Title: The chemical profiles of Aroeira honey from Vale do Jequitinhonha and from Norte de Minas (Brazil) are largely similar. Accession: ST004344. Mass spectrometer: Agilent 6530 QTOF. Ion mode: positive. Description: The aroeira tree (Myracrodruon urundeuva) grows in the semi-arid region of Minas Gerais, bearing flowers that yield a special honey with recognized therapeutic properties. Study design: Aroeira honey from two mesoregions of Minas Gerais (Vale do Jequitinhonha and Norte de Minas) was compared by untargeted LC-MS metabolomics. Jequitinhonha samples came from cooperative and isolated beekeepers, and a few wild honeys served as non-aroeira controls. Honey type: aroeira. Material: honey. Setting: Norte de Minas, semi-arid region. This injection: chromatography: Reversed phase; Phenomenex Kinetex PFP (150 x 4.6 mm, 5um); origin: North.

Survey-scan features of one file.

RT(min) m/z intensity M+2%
9.16 133.101 1.4e3 -
9.16 255.106 1.1e3 -
9.16 216.977 1.1e3 -
9.17 380.152 2.8e3 -
9.17 131.049 2.2e3 -
9.17 176.988 1.8e3 -
9.18 227.126 3.9e3 -
9.18 121.029 2.8e3 -
9.18 103.054 2.7e3 -
9.18 107.049 2.7e3 -
9.18 123.118 1.3e3 -
9.19 247.095 4.8e3 -
9.19 143.002 2.4e3 -
9.19 405.162 1.2e3 -
9.20 144.081 3.7e3 -
9.20 321.095 3.6e3 -
9.20 249.092 2.5e3 -
9.20 541.223 2.2e3 -
9.20 227.097 2.1e3 -
9.20 253.053 1.8e3 -
9.20 225.059 1.4e3 -
9.20 191.076 1.2e3 -
9.20 124.991 1.1e3 -
9.20 445.265 5.2e3 19
9.20 513.214 4.6e3 -
9.20 467.187 4.6e3 59
9.20 127.008 4.3e3 -
9.20 325.073 4.1e3 -
9.20 321.031 3.3e3 -
9.20 239.113 2.6e3 -
9.20 181.107 2.5e3 -
9.20 121.064 2.4e3 -
9.20 105.070 2.3e3 -
9.20 455.210 2.2e3 -
9.20 243.026 2.1e3 -
9.20 415.237 2.0e3 -
9.20 597.294 1.9e3 -
9.20 208.123 1.9e3 -
9.20 221.101 1.7e3 -
9.20 393.123 1.7e3 -
9.20 281.045 1.6e3 -
9.20 223.063 1.5e3 -
9.20 323.032 1.5e3 -
9.20 289.078 1.4e3 -
9.20 445.166 1.4e3 -
9.20 119.086 1.3e3 -
9.20 511.177 1.2e3 -
9.20 105.040 1.1e3 -
9.21 361.139 4.0e3 -
9.21 255.092 3.4e3 -
9.21 279.045 3.3e3 -
9.21 387.169 3.1e3 -
9.21 109.101 2.9e3 -
9.21 478.232 2.7e3 -
9.21 357.145 2.3e3 -
9.21 259.121 2.3e3 -
9.21 111.083 2.3e3 -
9.21 261.036 2.1e3 -
9.21 527.187 1.8e3 -
9.21 399.261 1.1e3 -
9.22 383.299 2.2e3 -
9.22 172.101 1.6e3 -
9.22 245.063 1.5e3 -
9.22 315.157 1.4e3 -
9.22 323.110 1.2e3 -
9.22 443.134 1.1e3 -
9.23 118.918 2.9e3 -
9.23 427.185 2.3e3 -
9.25 229.097 4.9e3 -
9.25 371.168 3.6e3 -
9.25 308.132 1.5e3 -
9.25 111.011 1.3e3 -
9.25 147.056 4.4e3 -
9.26 258.114 3.6e3 -
9.26 391.287 1.8e3 -
9.26 264.124 1.7e3 -
9.26 141.037 1.2e3 -
9.27 228.102 1.8e3 -
9.27 255.111 1.5e3 -
9.28 259.114 1.4e3 -
9.28 265.022 1.1e3 -
9.29 285.124 5.4e3 -
9.29 271.084 2.8e3 -
9.29 144.066 2.8e3 -
9.29 210.118 2.3e3 -
9.29 267.114 1.3e3 -
9.29 193.142 1.3e3 -
9.29 140.987 1.2e3 -
9.29 116.932 1.1e3 -
9.30 319.173 2.5e3 -
9.30 126.949 1.5e3 -
9.30 377.170 1.4e3 -
9.30 333.148 1.4e3 -
9.30 201.122 1.3e3 -
9.30 427.137 1.3e3 -
9.30 287.141 1.2e3 -
9.30 104.108 1.2e3 -
9.31 331.129 1.7e3 -
9.31 469.134 1.4e3 -
9.31 162.112 1.1e3 -
